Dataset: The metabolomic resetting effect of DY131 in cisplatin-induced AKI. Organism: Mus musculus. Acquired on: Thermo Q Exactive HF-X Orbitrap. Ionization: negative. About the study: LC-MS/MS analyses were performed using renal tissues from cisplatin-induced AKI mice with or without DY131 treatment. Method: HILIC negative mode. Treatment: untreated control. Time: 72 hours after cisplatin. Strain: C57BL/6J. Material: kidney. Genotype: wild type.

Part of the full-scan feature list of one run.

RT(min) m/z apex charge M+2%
0.28 241.059 2.8e5 - -
0.41 215.001 6.5e6 - -
0.41 377.069 5.3e6 1 -
0.41 228.871 5.3e6 - -
0.41 226.874 5.0e6 - -
0.41 230.868 1.9e6 - -
0.41 207.993 1.4e6 - -
0.41 349.001 1.4e6 - -
0.41 335.059 1.1e6 - -
0.41 205.977 8.1e5 - -
0.42 465.303 8.8e7 1 -
0.42 187.006 5.6e7 - -
0.42 199.996 5.2e7 2 -
0.42 172.990 2.1e7 1 4
0.42 333.006 5.0e6 - -
0.42 293.178 5.0e6 - -
0.42 265.148 4.6e6 - -
0.42 200.994 4.3e6 - -
0.42 479.320 1.8e6 - -
0.42 107.049 1.7e6 - -
0.42 468.301 8.5e5 - -
0.42 363.018 7.9e5 - -
0.42 491.318 3.6e5 - -
0.44 321.043 5.7e7 1 -
0.44 202.017 1.4e7 - -
0.44 463.289 3.0e6 - -
0.44 477.304 2.2e6 1 -
0.44 254.012 1.6e6 - -
0.44 351.054 8.4e5 - -
0.44 239.996 6.5e5 - -
0.44 353.032 5.9e5 - -
0.44 153.018 5.7e5 - -
0.44 393.064 3.5e5 - -
0.44 96.959 2.8e5 - -
0.46 339.199 1.1e7 1 -
0.46 233.012 2.9e6 - -
0.46 126.904 1.8e6 - -
0.46 208.957 7.3e5 - -
0.46 481.298 6.6e5 - -
0.46 299.005 3.4e5 - -
0.47 212.002 1.7e8 1 4
0.47 311.168 1.4e7 1 -
0.47 325.183 1.4e7 - -
0.47 248.005 1.8e6 - -
0.47 249.007 1.3e6 - -
0.47 79.956 7.7e5 - -
0.47 303.052 7.3e5 - -
0.47 309.173 5.0e5 - -
0.47 230.996 4.4e5 - -
0.47 259.028 3.4e5 - -
0.47 206.996 2.9e5 - -
0.49 119.975 1.0e7 - -
0.49 297.152 3.9e6 - -
0.49 217.016 2.9e6 - -
0.49 135.970 2.2e6 - -
0.49 218.996 1.0e6 - -
0.50 251.095 6.6e6 - -
0.50 165.040 3.6e6 - -
0.50 239.059 2.8e6 - -
0.50 223.028 2.3e6 - -
0.50 203.001 8.5e5 - -
0.50 91.021 5.7e5 - -
0.52 116.906 9.0e7 1 93
0.52 120.900 3.1e7 - -
0.52 244.027 8.1e6 1 -
0.52 279.995 6.9e6 1 9
0.52 162.893 5.8e6 - -
0.52 160.896 5.5e6 - -
0.52 122.897 3.3e6 - -
0.52 164.890 1.7e6 - -
0.52 337.038 7.8e5 - -
0.52 192.980 6.3e5 - -
0.52 699.519 6.3e5 1 -
0.52 164.070 4.1e5 - -
0.53 333.006 1.2e6 - -
0.53 247.028 8.2e5 - -
0.53 92.927 7.7e5 - -
0.53 114.935 5.4e5 - -
0.53 285.221 3.2e5 - -
0.55 181.991 2.9e6 - -
0.55 675.521 4.1e5 - -
0.56 186.022 9.8e5 - -
0.56 157.122 6.4e5 - -
0.56 277.184 5.7e5 - -
0.56 275.168 3.8e5 - -
0.56 207.993 3.3e5 - -
0.58 158.060 4.6e6 - -
0.58 239.996 7.4e5 - -
0.58 203.996 6.5e5 - -
0.59 153.980 1.0e7 - -
0.59 227.996 7.1e6 1 -
0.59 222.914 4.2e6 - -
0.59 220.917 4.2e6 - -
0.59 224.911 1.2e6 - -
0.59 80.964 6.9e5 - -
0.59 258.007 3.7e5 - -
0.61 110.974 1.6e7 - -
0.61 819.516 7.5e6 1 -
0.61 171.011 2.9e6 - -
0.61 346.168 2.0e6 - -
0.61 264.000 1.7e6 - -
0.61 144.044 1.0e6 - -
0.61 243.991 7.7e5 - -
0.61 148.972 5.6e5 - -
0.62 255.232 1.1e8 1 -
0.62 281.248 6.6e7 1 -
0.62 747.517 4.4e7 1 12
0.62 283.264 3.8e7 1 3
0.62 253.217 1.1e7 - -
0.62 773.531 9.7e6 1 -
0.62 817.500 9.0e6 1 -
0.62 745.500 8.2e6 1 -
0.62 776.496 6.5e6 - -
0.62 771.515 4.0e6 1 -
0.62 227.201 4.0e6 - -
0.62 793.500 3.7e6 - -
0.62 721.502 2.9e6 1 -
0.62 309.280 2.6e6 1 -
0.62 770.507 2.4e6 - -
0.62 269.248 1.5e6 - -
0.62 237.185 1.3e6 - -
0.62 311.295 6.7e5 - -
0.62 226.927 5.1e5 - -
0.62 200.885 4.8e5 - -
0.62 121.028 4.7e5 - -
0.62 198.888 4.6e5 - -
0.62 136.942 4.6e5 - -
0.62 367.357 3.4e5 - -
0.64 279.232 6.9e7 1 -
0.64 327.232 4.6e7 1 -
0.64 303.232 4.6e7 1 -
0.64 329.248 5.7e6 1 -
0.64 305.248 5.7e6 - -
0.64 277.216 3.9e6 - -
0.64 301.217 3.5e6 - -
0.64 331.263 2.4e6 - -
0.64 307.264 2.3e6 - -
0.64 249.007 2.0e6 - -
0.64 241.217 8.0e5 - -
0.64 199.169 6.5e5 - -
0.64 223.169 6.5e5 - -
0.64 358.240 5.8e5 - -
0.64 267.233 5.5e5 - -
0.64 171.138 2.9e5 - -
0.65 254.981 3.1e7 1 -
0.65 850.595 3.9e6 1 -
0.65 175.024 1.5e6 - -
0.65 788.521 9.8e5 1 -
0.65 868.605 8.3e5 - -
0.65 892.608 6.6e5 1 -
0.65 204.980 4.6e5 - -
0.67 864.573 4.7e6 - -
0.67 840.576 1.6e6 1 -
0.67 141.016 5.8e5 - -
0.67 765.526 4.7e5 - -
0.67 791.542 3.2e5 - -
0.70 112.050 2.7e5 - -
0.74 263.023 2.3e6 1 -
0.74 483.116 3.2e5 1 -
0.76 277.216 1.6e6 - -
0.76 817.501 6.9e5 - -
0.76 237.185 5.7e5 - -
0.76 819.516 5.5e5 1 -
0.76 269.248 5.2e5 - -
0.77 255.232 5.0e7 1 1
0.77 253.217 5.1e6 1 -
0.77 251.201 4.9e5 - -
0.77 351.220 3.9e5 - -
0.77 116.927 3.2e5 - -
0.77 373.258 3.1e5 - -
0.79 227.201 3.9e6 1 -
0.79 135.944 3.1e6 - -
0.79 95.951 1.9e6 - -
0.79 112.954 1.6e6 - -
0.79 137.939 1.3e6 - -
0.79 241.217 6.3e5 - -
0.79 225.185 5.8e5 - -
0.79 158.951 4.3e5 - -
0.79 136.990 3.7e5 - -
0.79 242.012 2.6e5 - -
0.80 776.496 2.4e6 1 -
0.80 778.511 9.9e5 - -
0.80 187.039 4.5e5 - -
0.80 223.170 3.5e5 - -
0.80 233.939 3.4e5 - -
0.82 199.169 1.3e6 - -
0.82 197.154 3.2e5 - -
0.82 107.049 2.9e5 - -
0.83 177.039 2.9e6 - -
0.83 148.039 8.2e5 1 -
0.83 175.017 3.5e5 - -
0.83 183.138 2.9e5 - -
0.83 146.023 2.9e5 - -
0.85 171.138 6.1e5 - -
0.85 264.000 5.8e5 - -
0.90 157.122 1.8e6 - -
0.90 265.056 2.9e5 - -
0.91 205.034 1.7e6 1 -
0.91 114.018 3.2e5 - -
0.93 106.040 9.2e5 1 -
0.96 143.107 1.1e6 - -
0.96 158.201 4.0e5 - -
0.97 243.992 3.0e5 - -
0.99 129.055 1.4e6 - -
0.99 140.985 1.2e6 - -
0.99 101.023 3.1e5 - -
0.99 358.241 2.8e5 - -
1.00 80.916 1.3e7 - -
1.00 78.918 1.0e7 - -
1.00 241.072 5.0e6 - -
1.00 764.523 1.1e6 - -
1.00 738.508 1.1e6 1 16
1.00 762.507 1.1e6 1 -
1.00 783.517 5.4e5 1 -
1.00 483.115 4.6e5 1 -
1.00 293.175 4.3e5 - -
1.00 818.591 4.0e5 1 -
1.02 121.039 3.3e6 1 -
1.02 773.531 2.3e6 1 27
1.02 770.510 6.2e5 - -
1.02 771.515 5.6e5 - -
1.02 181.061 4.7e5 - -
1.02 164.034 4.5e5 - -
1.03 747.517 9.0e6 1 11
1.03 745.500 1.5e6 - -
1.03 816.577 7.9e5 1 -
1.03 239.164 4.7e5 - -
1.03 244.137 3.2e5 - -
1.05 145.013 9.9e5 - -
1.06 242.049 1.6e6 - -
1.06 210.007 9.1e5 - -
1.06 209.066 3.7e5 - -
1.08 721.502 3.8e5 - -
1.08 876.609 3.4e5 1 28
1.08 342.247 2.9e5 1 -
1.09 850.594 1.8e6 1 17
1.09 892.608 4.0e5 1 24
1.15 243.044 3.7e5 - -
1.15 207.050 3.3e5 - -
1.15 101.060 2.8e5 - -
1.17 122.975 1.4e7 1 -
1.18 125.034 1.2e6 - -
1.18 220.917 7.8e5 1 103
1.18 866.588 6.1e5 - -
1.18 224.911 2.9e5 - -
1.20 208.064 4.0e5 - -
1.21 115.075 9.3e5 - -
1.23 244.046 8.1e5 1 -
1.23 189.003 4.4e5 - -
1.23 101.023 3.1e5 - -
1.24 89.023 1.3e6 - -
1.24 109.039 9.3e5 - -
1.24 117.018 9.1e5 - -
1.24 114.935 3.4e5 - -
1.26 171.102 6.2e5 1 -
1.26 124.970 6.1e5 - -
1.26 147.029 3.5e5 - -
1.27 287.007 3.0e5 - -
1.32 368.991 6.3e6 1 87
1.32 372.985 1.7e6 1 11
1.32 308.970 2.7e5 - -
1.32 310.967 2.7e5 - -
1.36 420.998 7.1e5 - -
1.36 422.994 5.8e5 - -
1.36 88.003 4.7e5 - -
1.36 916.581 3.9e5 1 29
1.36 346.944 3.1e5 - -
1.38 111.019 8.6e7 1 -
1.38 902.604 2.9e5 1 -
1.47 194.049 6.0e5 - -
1.47 163.017 3.1e5 - -
1.50 101.060 4.5e5 - -
1.53 142.014 4.4e5 - -
1.54 134.046 3.2e6 1 -
1.54 248.078 5.2e5 - -
1.54 308.099 2.8e5 - -
1.56 301.103 7.3e5 - -
1.56 356.103 4.6e5 1 -
1.60 241.082 2.5e6 1 -
1.62 766.539 2.3e6 1 13
1.62 135.970 2.0e6 - -
1.62 738.508 1.5e6 1 18
1.62 746.512 1.5e6 1 -
1.62 772.528 1.4e6 1 -
1.62 788.521 1.3e6 1 -
1.62 722.512 1.1e6 1 15
1.62 206.012 9.4e5 - -
1.62 171.102 9.3e5 1 -
1.62 770.515 6.0e5 1 -
1.62 233.029 4.2e5 - -
1.62 283.264 2.8e5 1 -
1.63 764.523 1.7e6 1 -
1.63 762.507 1.6e6 1 -
1.63 129.018 1.4e6 - -
1.63 790.539 7.1e5 1 -
1.63 142.997 6.7e5 - -
1.63 774.543 5.9e5 1 -
1.63 255.232 5.8e5 1 -
1.63 555.273 4.9e5 1 -
1.63 175.983 4.8e5 - -
1.63 101.023 4.5e5 - -
1.63 786.508 3.2e5 - -
1.63 750.541 3.0e5 1 -
1.65 87.007 1.4e6 - -
1.66 113.023 2.3e6 1 -
1.66 177.039 6.9e5 - -
1.66 173.008 6.5e5 - -
1.66 131.034 6.2e5 - -
1.66 149.044 3.5e5 - -
1.68 151.060 6.0e5 - -
1.68 85.028 4.9e5 - -
1.69 115.039 3.2e5 - -
1.69 164.020 2.7e5 - -
1.72 103.002 1.3e6 - -
1.72 157.086 9.8e5 1 -
1.72 75.007 4.0e5 - -
1.77 257.175 2.6e6 1 -
1.89 227.067 1.7e6 1 -
1.89 287.088 5.0e5 1 -
2.01 205.028 3.6e6 1 5
2.06 180.033 4.8e5 - -
2.09 94.980 1.4e6 - -
2.09 239.016 6.7e5 1 14
2.10 121.028 1.4e6 - -
2.24 140.009 5.0e5 - -
2.24 173.117 2.8e5 - -
2.25 137.985 7.1e6 1 -
2.25 190.035 5.4e5 - -
2.31 87.007 1.8e7 1 -
2.31 842.589 4.1e5 1 -
2.31 188.019 3.6e5 - -
2.33 844.608 3.7e5 - -
2.34 102.018 4.3e5 - -
2.39 816.577 1.5e6 1 -
2.39 131.070 6.8e5 - -
2.40 818.591 8.7e5 1 -
2.40 177.039 5.6e5 - -
2.42 164.001 2.7e5 - -
2.45 512.269 3.7e5 1 -
2.46 159.029 3.2e5 - -
2.52 792.577 1.2e6 1 -
2.57 301.092 3.0e5 - -
2.58 141.016 9.2e5 - -
2.58 267.108 3.4e5 1 -
2.60 197.031 7.0e6 1 -
2.60 119.034 1.4e6 - -
2.60 300.039 1.1e6 - -
2.60 165.004 2.9e5 - -
2.60 765.505 2.7e5 - -
2.61 149.044 2.6e6 1 -
2.63 113.023 8.0e5 - -
2.63 131.034 6.2e5 - -
2.63 238.144 4.8e5 1 -
2.64 124.990 3.4e7 1 4
2.64 209.066 1.8e6 - -
2.66 106.980 2.8e5 - -
2.67 874.595 7.3e5 1 -
2.69 555.273 1.7e6 1 8
2.69 872.581 2.6e5 - -
2.70 772.528 4.0e6 1 -
2.70 774.543 1.7e6 1 17
2.70 210.112 4.5e5 - -
2.72 770.515 1.7e6 1 -
2.72 876.609 1.1e6 1 26
2.72 848.581 2.7e5 1 -
2.73 892.609 1.3e6 1 19
2.73 750.541 8.3e5 1 -
2.73 890.590 5.8e5 1 -
2.73 888.575 3.1e5 1 -
2.75 746.512 4.5e6 1 29
2.75 244.976 3.7e5 - -
2.76 850.594 6.2e6 1 17
2.76 722.512 3.7e6 1 8
2.76 117.055 3.5e6 1 -
2.76 868.606 1.4e6 1 13
2.76 498.289 3.7e5 - -
2.76 509.289 3.2e5 1 -
2.78 864.572 7.4e6 1 27
2.79 788.521 3.4e6 1 -
2.79 790.539 1.9e6 1 15
2.81 766.540 8.8e6 1 13
2.81 764.523 5.7e6 1 -
2.81 840.577 3.9e6 1 -
2.81 786.508 7.9e5 1 -
2.81 822.565 4.9e5 1 -
2.81 838.558 3.1e5 - -
2.82 762.507 5.9e6 1 -
2.82 507.271 4.4e5 1 -
2.84 738.508 7.1e6 1 17
2.84 842.588 2.1e6 1 -
2.84 844.608 1.5e6 1 -
2.84 760.492 5.1e5 - -
2.85 736.492 8.6e5 1 -
2.87 816.577 6.3e6 1 -
2.87 818.591 3.2e6 1 13
2.88 742.538 8.9e5 1 -
2.88 790.560 5.3e5 - -
2.90 792.577 3.9e6 1 15
2.90 135.049 4.3e5 - -
2.91 714.506 9.7e5 1 -
